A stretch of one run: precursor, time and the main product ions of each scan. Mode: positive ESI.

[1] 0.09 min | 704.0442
over 40%: 644.0109
10 to 40%: 602.0294, 645.0114
up to 10%: 84.0831, 603.0225, 622.0314

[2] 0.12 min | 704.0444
over 40%: 644.0101
10 to 40%: 602.0197, 645.0177
up to 10%: 84.0834, 510.8102, 622.0361

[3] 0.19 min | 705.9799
over 40%: 226.9519, 288.9223, 705.9833
10 to 40%: 90.9778, 158.9638, 220.9354, 304.8962, 350.8919, 602.0219, 644.0085

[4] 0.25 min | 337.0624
over 40%: 132.0039, 204.0254, 279.0568, 337.0620
10 to 40%: 138.0535, 146.0198, 175.0454, 178.0090, 203.0775, 233.0511

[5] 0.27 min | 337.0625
over 40%: 132.0039, 204.0234, 279.0569, 337.0628
10 to 40%: 138.0530, 146.0195, 175.0457, 178.0100, 203.0769, 233.0508

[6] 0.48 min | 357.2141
over 40%: 130.0867, 183.1129, 357.2113
10 to 40%: 84.0461, 84.0819, 129.1031, 138.0906, 147.1126, 246.1820
up to 10%: 72.0805

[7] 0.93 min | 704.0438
over 40%: 644.0082
10 to 40%: 602.0297, 622.0242, 645.0177
up to 10%: 84.9605, 603.0195

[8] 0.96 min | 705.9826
over 40%: 644.0095
10 to 40%: 602.0217, 645.0162, 705.9826
up to 10%: 84.0821, 86.0973, 582.0167, 622.0299, 685.9723

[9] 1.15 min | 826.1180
over 40%: 622.0286
10 to 40%: 188.0714, 205.0980, 623.0321
up to 10%: 189.0752, 624.0329

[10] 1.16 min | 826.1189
over 40%: 622.0295
10 to 40%: 188.0710, 205.0977, 623.0310
up to 10%: 146.0599, 189.0742, 206.1022, 624.0312

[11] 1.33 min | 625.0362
over 40%: 622.0290
10 to 40%: 540.0067, 623.0316
up to 10%: 393.9711, 455.9889, 475.9941, 477.9897, 558.0172

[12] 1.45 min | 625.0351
over 40%: 622.0291
10 to 40%: 540.0065, 623.0323
up to 10%: 393.9711, 455.9884, 475.9954, 477.9895, 558.0182

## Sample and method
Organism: Homo sapiens
MS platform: maXis
Material: blood plasma
Mdd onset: Before HIV
Clinical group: HIV+, Lifetime MDD
Study: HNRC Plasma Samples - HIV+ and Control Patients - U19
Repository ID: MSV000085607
